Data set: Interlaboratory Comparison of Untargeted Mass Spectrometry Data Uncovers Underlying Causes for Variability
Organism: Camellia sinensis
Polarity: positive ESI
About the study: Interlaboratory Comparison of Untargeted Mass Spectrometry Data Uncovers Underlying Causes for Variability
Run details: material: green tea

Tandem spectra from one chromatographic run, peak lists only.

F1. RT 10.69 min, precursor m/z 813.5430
- Top (70-100%): 184.0742
- Mid (10-30%): 281.0502, 355.0710
- Low (0-10%): 519.2936, 795.5355

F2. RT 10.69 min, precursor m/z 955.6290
- Top (70-100%): 613.4809

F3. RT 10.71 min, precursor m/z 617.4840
- Top (70-100%): 617.4603
- Low (0-10%): 617.1375, 617.3912, 617.5309

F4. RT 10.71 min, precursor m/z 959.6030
- Top (70-100%): 959.5699
- Low (0-10%): 958.6090, 959.4750, 959.6646

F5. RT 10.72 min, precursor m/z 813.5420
- Top (70-100%): 184.0741
- Mid (10-30%): 281.0498, 355.0705
- Low (0-10%): 185.0785, 221.0841, 356.0714, 778.5388, 779.5392, 794.5274, 795.5351

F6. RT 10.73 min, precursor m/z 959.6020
- Top (70-100%): 681.3438

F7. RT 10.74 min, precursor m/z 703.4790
- Top (70-100%): 407.1465, 685.4434
- High (30-70%): 686.4459
- Mid (10-30%): 408.1492, 687.4481
- Low (0-10%): 323.1254, 375.1189, 409.1493, 425.1572, 601.4214

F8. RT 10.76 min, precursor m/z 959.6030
- Top (70-100%): 681.3453

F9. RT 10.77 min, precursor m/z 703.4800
- Top (70-100%): 407.1456, 685.4418
- High (30-70%): 686.4453
- Mid (10-30%): 408.1486, 687.4468
- Low (0-10%): 323.1237, 375.1192, 409.1492, 425.1551, 427.1105, 601.4219

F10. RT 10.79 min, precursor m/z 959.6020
- Top (70-100%): 959.5714
- Low (0-10%): 959.4608, 959.6762, 959.8378, 959.9850

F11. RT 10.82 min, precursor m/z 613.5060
- Top (70-100%): 335.2582, 595.4708
- High (30-70%): 259.2059, 261.2213, 333.2421, 337.2737, 596.4750
- Mid (10-30%): 123.1172, 336.2615, 338.2769, 503.3745, 521.4356, 539.4453, 597.4773

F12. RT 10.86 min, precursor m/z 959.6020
- Top (70-100%): 681.3448

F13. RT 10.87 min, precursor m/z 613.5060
- Top (70-100%): 335.2580, 595.4717
- High (30-70%): 259.2061, 261.2216, 333.2426, 337.2731, 596.4753
- Mid (10-30%): 241.1956, 336.2625, 338.2758, 503.3748, 521.4340, 539.4453, 597.4798

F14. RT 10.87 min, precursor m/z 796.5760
- Top (70-100%): 184.0740, 778.5372
- High (30-70%): 779.5408
- Mid (10-30%): 780.5447
- Low (0-10%): 185.0768

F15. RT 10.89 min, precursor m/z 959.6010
- Top (70-100%): 959.5696
- Low (0-10%): 959.4661, 959.6722, 959.8369, 959.9869

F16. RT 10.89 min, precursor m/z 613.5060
- Top (70-100%): 335.2576, 595.4715
- High (30-70%): 259.2057, 261.2217, 333.2425, 337.2726, 357.0689, 596.4767
- Mid (10-30%): 336.2631, 356.0703, 358.0695, 521.4343, 539.4455, 597.4811

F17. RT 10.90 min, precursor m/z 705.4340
- Top (70-100%): 427.1122
- Mid (10-30%): 428.1133
- Low (0-10%): 409.1219, 429.1163, 607.3920, 608.3898, 663.4541, 687.4223

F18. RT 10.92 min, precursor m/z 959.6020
- Top (70-100%): 681.3450

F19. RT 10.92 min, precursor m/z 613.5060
- Top (70-100%): 335.2562, 357.0681, 358.0683, 595.4727
- High (30-70%): 259.2063, 261.2215, 333.2422, 337.2741, 355.0683, 356.0715, 596.4760, 597.4865
- Mid (10-30%): 283.0488, 359.0665

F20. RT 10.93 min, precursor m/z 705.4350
- Top (70-100%): 427.1119
- Mid (10-30%): 409.1220, 428.1148
- Low (0-10%): 429.1171, 551.3259, 607.3921, 663.4549, 664.4534, 687.4241

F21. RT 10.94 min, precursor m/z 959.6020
- Top (70-100%): 959.5699
- Low (0-10%): 959.4750, 959.6652, 959.7351

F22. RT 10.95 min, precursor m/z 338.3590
- Top (70-100%): 256.2640
- Mid (10-30%): 257.2667
- Low (0-10%): 321.3153

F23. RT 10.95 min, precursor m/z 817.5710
- Top (70-100%): 221.0836, 355.0693
- High (30-70%): 147.0660, 222.0849, 281.0499, 356.0723, 357.0676, 534.9666
- Mid (10-30%): 537.3021

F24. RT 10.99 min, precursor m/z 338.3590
- Top (70-100%): 256.2639
- High (30-70%): 321.3153
- Mid (10-30%): 83.0859, 97.1019, 111.1169, 135.1170, 257.2670, 303.3048
- Low (0-10%): 95.0859, 109.1017, 114.0920, 128.1068, 149.1335, 322.3193

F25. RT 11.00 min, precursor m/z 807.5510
- Top (70-100%): 761.4781
- High (30-70%): 762.4830, 789.5071
- Mid (10-30%): 184.0732, 681.4136, 719.4675, 720.4751, 721.4783, 763.4836, 790.5056
- Low (0-10%): 613.4854, 749.4818, 790.5353, 791.5193

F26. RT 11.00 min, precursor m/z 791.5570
- Top (70-100%): 184.0727, 535.2874, 613.4818

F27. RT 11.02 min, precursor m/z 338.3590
- Top (70-100%): 256.2636, 321.3153
- High (30-70%): 83.0862, 97.1015, 303.3053
- Mid (10-30%): 95.0862, 109.1016, 111.1174, 114.0923, 121.1016, 135.1180, 149.1333, 304.3091, 322.3185

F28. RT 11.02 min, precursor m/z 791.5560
- Top (70-100%): 535.2888, 613.4823

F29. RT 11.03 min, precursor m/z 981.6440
- Top (70-100%): 981.6103
- Low (0-10%): 980.6008, 981.5119, 981.7032

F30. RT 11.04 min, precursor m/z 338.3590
- Top (70-100%): 303.3044, 321.3154
- High (30-70%): 83.0863, 95.0865, 97.1021, 111.1173, 135.1177, 149.1333, 256.2637
- Mid (10-30%): 81.0706, 109.1023, 114.0920, 304.3082, 322.3192

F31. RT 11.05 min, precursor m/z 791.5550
- Top (70-100%): 613.4833

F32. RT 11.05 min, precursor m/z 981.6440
- Top (70-100%): 981.6107
- Low (0-10%): 980.5999, 981.5177, 981.7088

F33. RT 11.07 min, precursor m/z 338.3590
- Top (70-100%): 303.3050, 321.3158
- High (30-70%): 83.0862, 95.0862, 97.1018, 111.1172, 135.1180
- Mid (10-30%): 109.1020, 114.0922, 121.1020, 128.1078, 149.1332, 256.2643, 322.3194

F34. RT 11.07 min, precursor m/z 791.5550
- Top (70-100%): 613.4799
- High (30-70%): 184.0729

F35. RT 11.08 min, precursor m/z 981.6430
- Top (70-100%): 981.6116
- Low (0-10%): 980.5999, 981.5029, 981.7056

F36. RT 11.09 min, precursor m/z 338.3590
- Top (70-100%): 303.3049, 321.3159
- High (30-70%): 83.0861, 97.1018, 111.1176, 135.1176
- Mid (10-30%): 95.0861, 109.1020, 114.0922, 121.1019, 128.1081, 149.1334, 304.3082, 322.3194

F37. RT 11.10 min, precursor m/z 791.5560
- Top (70-100%): 613.4805
- High (30-70%): 535.2857

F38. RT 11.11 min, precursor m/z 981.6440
- Top (70-100%): 981.6102
- Low (0-10%): 980.5967, 981.5101, 981.7103

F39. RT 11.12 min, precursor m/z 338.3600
- Top (70-100%): 303.3050, 321.3155
- High (30-70%): 83.0861, 97.1019, 111.1175, 135.1176
- Mid (10-30%): 81.0705, 95.0863, 109.1021, 114.0921, 128.1079, 149.1335, 304.3086, 322.3187

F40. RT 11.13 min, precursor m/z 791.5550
- Top (70-100%): 535.2905, 613.4852

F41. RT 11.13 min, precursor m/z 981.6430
- Top (70-100%): 981.6105
- Low (0-10%): 980.5970, 981.4941, 981.7037

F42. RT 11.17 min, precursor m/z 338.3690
- Top (70-100%): 303.3051, 321.3157
- High (30-70%): 83.0862, 97.1019
- Mid (10-30%): 95.0863, 109.1021, 111.1176, 114.0922, 121.1020, 128.1080, 135.1177, 149.1335, 304.3083, 322.3189

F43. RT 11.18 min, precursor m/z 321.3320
- Top (70-100%): 303.3051
- High (30-70%): 83.0859, 95.0862, 97.1019, 109.1018, 111.1176, 281.0511
- Mid (10-30%): 69.0701, 81.0704, 121.1020, 123.1173, 135.1176, 149.1329, 304.3078

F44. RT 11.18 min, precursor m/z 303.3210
- Top (70-100%): 135.1169
- High (30-70%): 81.0704, 95.0870, 109.1018, 121.1015, 149.1339, 163.1496, 212.2385
- Mid (10-30%): 91.0546, 93.0703, 97.1014, 107.0873, 123.1176, 177.1668

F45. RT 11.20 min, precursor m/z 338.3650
- Top (70-100%): 303.3051, 321.3158
- High (30-70%): 83.0862, 97.1019, 111.1176, 135.1177
- Mid (10-30%): 81.0704, 95.0863, 109.1021, 114.0922, 121.1018, 149.1333, 304.3086, 322.3192

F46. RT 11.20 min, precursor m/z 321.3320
- Top (70-100%): 281.0513
- High (30-70%): 303.3047
- Mid (10-30%): 69.0710, 81.0716, 83.0864, 95.0869, 97.1021, 109.1020, 111.1184, 123.1175, 135.1189, 282.0528, 283.0493, 284.2965

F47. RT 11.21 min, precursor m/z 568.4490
- Top (70-100%): 338.2608, 476.3655
- High (30-70%): 430.3228, 477.3683
- Mid (10-30%): 119.0863, 121.1021, 133.1020, 145.1020, 147.1180, 173.1334, 175.1485, 185.1329, 197.1332, 339.2641

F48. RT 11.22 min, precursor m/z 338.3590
- Top (70-100%): 303.3049, 321.3158
- High (30-70%): 83.0861, 97.1020, 111.1176, 135.1178
- Mid (10-30%): 95.0862, 109.1021, 114.0921, 121.1022, 128.1077, 149.1334, 304.3079, 322.3190

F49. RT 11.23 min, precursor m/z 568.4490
- Top (70-100%): 338.2609, 476.3644
- High (30-70%): 430.3222
- Mid (10-30%): 119.0864, 121.1018, 133.1019, 145.1017, 147.1171, 173.1327, 175.1485, 197.1331, 209.1326, 339.2640, 477.3674

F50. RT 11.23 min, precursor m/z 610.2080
- Top (70-100%): 355.0709
- High (30-70%): 356.0717
- Mid (10-30%): 221.0856, 281.0519, 357.0686
- Low (0-10%): 147.0660, 222.0861, 266.9984, 282.0523, 358.0689, 371.1013, 400.9859, 415.0365, 489.0560

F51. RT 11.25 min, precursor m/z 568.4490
- Top (70-100%): 338.2606, 476.3647
- High (30-70%): 119.0862, 133.1011, 145.1021, 147.1180, 339.2648, 430.3233, 477.3681
- Mid (10-30%): 135.1175, 159.1181, 173.1334, 175.1500, 197.1329

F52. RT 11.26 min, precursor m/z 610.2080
- Top (70-100%): 355.0706
- High (30-70%): 356.0711
- Mid (10-30%): 221.0850, 281.0516, 357.0682
- Low (0-10%): 147.0667, 222.0858, 266.9990, 282.0518, 358.0675, 371.1011, 400.9845, 415.0375, 489.0558

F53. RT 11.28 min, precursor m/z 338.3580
- Top (70-100%): 303.3050, 321.3157
- High (30-70%): 83.0862, 97.1021, 111.1173, 135.1176
- Mid (10-30%): 81.0705, 95.0861, 109.1019, 114.0924, 121.1021, 149.1335, 304.3071, 322.3190

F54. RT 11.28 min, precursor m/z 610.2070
- Top (70-100%): 355.0708
- High (30-70%): 356.0710
- Mid (10-30%): 221.0850, 281.0519, 357.0685
- Low (0-10%): 147.0663, 222.0863, 266.9997, 282.0518, 358.0698, 371.1013, 400.9850, 415.0378, 489.0559

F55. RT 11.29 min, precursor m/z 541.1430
- Top (70-100%): 541.1211
- Low (0-10%): 541.0602, 541.1891, 541.3835, 541.4474

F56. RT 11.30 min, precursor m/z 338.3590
- Top (70-100%): 303.3046, 321.3159
- High (30-70%): 83.0860, 97.1016, 111.1173, 135.1178
- Mid (10-30%): 81.0704, 95.0862, 109.1018, 114.0918, 128.1078, 149.1331, 163.1487, 322.3184

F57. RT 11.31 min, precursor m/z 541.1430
- Top (70-100%): 541.1213
- Low (0-10%): 541.1903, 541.3757, 541.4393

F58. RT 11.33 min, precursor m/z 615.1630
- Top (70-100%): 337.2739, 357.0688, 358.0693, 359.0666, 597.4855
- High (30-70%): 261.2214, 335.2584, 339.2909, 356.0693, 598.4908
- Mid (10-30%): 223.0803, 355.0710, 360.0663, 523.4488

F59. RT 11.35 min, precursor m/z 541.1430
- Top (70-100%): 541.1221
- Low (0-10%): 541.0603, 541.1910, 541.3669, 541.4427

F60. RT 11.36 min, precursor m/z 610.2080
- Top (70-100%): 355.0709
- High (30-70%): 356.0714
- Mid (10-30%): 221.0855, 281.0518, 357.0691
- Low (0-10%): 147.0666, 222.0859, 266.9999, 282.0515, 358.0691, 371.1024, 400.9844, 415.0378, 489.0566

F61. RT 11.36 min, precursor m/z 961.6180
- Top (70-100%): 961.5868
- Low (0-10%): 961.4976, 961.6819

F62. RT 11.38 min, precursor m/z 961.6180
- Top (70-100%): 961.5861
- Low (0-10%): 961.4965, 961.6836

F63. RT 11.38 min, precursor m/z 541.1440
- Top (70-100%): 541.1216
- Low (0-10%): 541.1901, 541.4461

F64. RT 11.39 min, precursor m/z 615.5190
- Top (70-100%): 597.4869
- High (30-70%): 261.2212, 335.2570, 337.2744, 598.4918
- Mid (10-30%): 259.2049, 333.2400, 336.2643, 338.2765, 339.2881, 357.0695, 358.0683, 359.0704, 523.4511

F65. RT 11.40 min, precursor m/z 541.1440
- Top (70-100%): 541.1218
- Low (0-10%): 541.0543, 541.1913, 541.4449

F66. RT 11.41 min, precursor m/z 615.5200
- Top (70-100%): 597.4868
- High (30-70%): 259.2070, 261.2214, 335.2581, 337.2737, 598.4905
- Mid (10-30%): 333.2415, 338.2782, 339.2876, 357.0690, 358.0675, 359.0620, 576.3846, 599.4988

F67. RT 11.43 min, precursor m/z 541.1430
- Top (70-100%): 89.0601, 133.0867, 166.0907
- High (30-70%): 144.0776, 177.1129

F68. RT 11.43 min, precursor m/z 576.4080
- Top (70-100%): 355.0703
- High (30-70%): 356.0713
- Mid (10-30%): 73.0474, 221.0850, 266.9993, 281.0513, 357.0691
- Low (0-10%): 133.0871, 147.0660, 222.0857, 267.9987, 358.0670, 400.9823, 415.0363

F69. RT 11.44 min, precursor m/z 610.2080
- Top (70-100%): 355.0706
- High (30-70%): 356.0714
- Mid (10-30%): 221.0852, 281.0520, 357.0692
- Low (0-10%): 222.0862, 266.9993, 282.0526, 358.0694, 371.1011, 400.9853, 415.0365, 489.0556, 595.4735

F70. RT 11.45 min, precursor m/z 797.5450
- Top (70-100%): 519.2925

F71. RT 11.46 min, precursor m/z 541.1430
- Top (70-100%): 89.0604, 133.0871
- High (30-70%): 144.0770, 166.0907, 177.1126

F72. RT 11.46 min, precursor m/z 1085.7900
- Top (70-100%): 1085.7522
- Low (0-10%): 1085.8530

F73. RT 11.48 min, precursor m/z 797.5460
- Top (70-100%): 519.2939

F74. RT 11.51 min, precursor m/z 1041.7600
- Top (70-100%): 1041.7258
- Low (0-10%): 1040.7192, 1041.6204, 1041.8347

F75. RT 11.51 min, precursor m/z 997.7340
- Top (70-100%): 997.7014
- Low (0-10%): 997.6003, 997.7968

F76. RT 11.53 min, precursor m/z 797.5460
- Top (70-100%): 519.2932
- High (30-70%): 133.0867

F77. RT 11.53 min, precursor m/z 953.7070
- Top (70-100%): 953.6746
- Low (0-10%): 953.5031, 953.5804, 953.7715

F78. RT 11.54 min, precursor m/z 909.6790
- Top (70-100%): 909.6483
- Low (0-10%): 909.5453, 909.7438

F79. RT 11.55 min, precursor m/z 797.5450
- Top (70-100%): 519.2946
- High (30-70%): 89.0602, 133.0872, 520.2970

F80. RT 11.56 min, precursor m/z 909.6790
- Top (70-100%): 909.6481
- Low (0-10%): 909.5516, 909.7443, 910.0553

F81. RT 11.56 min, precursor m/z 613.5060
- Top (70-100%): 335.2589, 595.4720
- High (30-70%): 259.2065, 261.2215, 333.2433, 337.2743, 596.4750
- Mid (10-30%): 241.1938, 336.2627, 338.2775, 489.3578, 503.3727, 521.4352, 539.4456

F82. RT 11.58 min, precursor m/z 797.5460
- Top (70-100%): 184.0739, 778.5377, 779.5411
- Mid (10-30%): 519.2928, 780.5447
- Low (0-10%): 185.0760

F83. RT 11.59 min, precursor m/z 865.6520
- Top (70-100%): 313.2742, 374.8365, 605.4732
- High (30-70%): 470.5123, 474.8203, 488.7760, 587.4603, 588.4770, 589.4853, 609.4518, 638.4895, 639.4864, 643.4438, 851.4491

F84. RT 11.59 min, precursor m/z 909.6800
- Top (70-100%): 588.4741
- High (30-70%): 589.4839, 633.2361, 869.4338, 871.4530
- Mid (10-30%): 245.2667, 313.2726, 571.4693, 587.4624, 634.2355, 645.4006, 815.4678, 853.4504, 870.4433

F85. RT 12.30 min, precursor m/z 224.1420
- Top (70-100%): 165.0556
- High (30-70%): 93.0706
- Mid (10-30%): 97.9697, 121.0654, 165.9130, 166.0605, 167.9131
- Low (0-10%): 79.0529, 119.0498, 141.9590, 153.9117, 168.9468, 182.9615, 185.9009

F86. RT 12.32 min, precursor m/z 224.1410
- Top (70-100%): 165.0557
- Mid (10-30%): 93.0706, 121.0647, 167.9120
- Low (0-10%): 58.0656, 79.0557, 97.9689, 119.0483, 136.9325, 141.9587, 153.9115, 165.9112, 166.0581, 168.9479

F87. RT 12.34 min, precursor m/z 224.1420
- Top (70-100%): 165.0552
- High (30-70%): 93.0705, 121.0660
- Mid (10-30%): 165.9115, 166.0581, 167.9104
- Low (0-10%): 58.0663, 79.0557, 97.9697, 119.0488, 141.9590, 153.9120, 168.9463, 169.9081

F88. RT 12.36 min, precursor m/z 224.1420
- Top (70-100%): 165.0549
- High (30-70%): 121.0659
- Mid (10-30%): 93.0706, 165.9127, 167.9118
- Low (0-10%): 58.0662, 79.0548, 97.9699, 119.0494, 136.9323, 153.9135, 166.0596, 168.9452, 185.9014

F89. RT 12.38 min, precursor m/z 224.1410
- Top (70-100%): 165.0549
- High (30-70%): 93.0707
- Mid (10-30%): 121.0651, 166.0583, 167.9120
- Low (0-10%): 79.0547, 97.9700, 101.9492, 119.0499, 141.9602, 153.9105, 165.9116, 168.9478, 185.9023

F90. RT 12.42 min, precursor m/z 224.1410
- Top (70-100%): 165.0547
- High (30-70%): 93.0706
- Mid (10-30%): 79.0541, 97.9703, 121.0651, 165.9143, 166.0592, 167.9113
- Low (0-10%): 94.0736, 119.0498, 141.9585, 153.9124, 168.9482, 182.9659

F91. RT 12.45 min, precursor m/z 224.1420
- Top (70-100%): 165.0555
- High (30-70%): 93.0706, 121.0652
- Mid (10-30%): 97.9692, 166.0571, 167.9121
- Low (0-10%): 79.0552, 91.0531, 119.0504, 141.9369, 141.9590, 153.9110, 165.9133, 168.9482
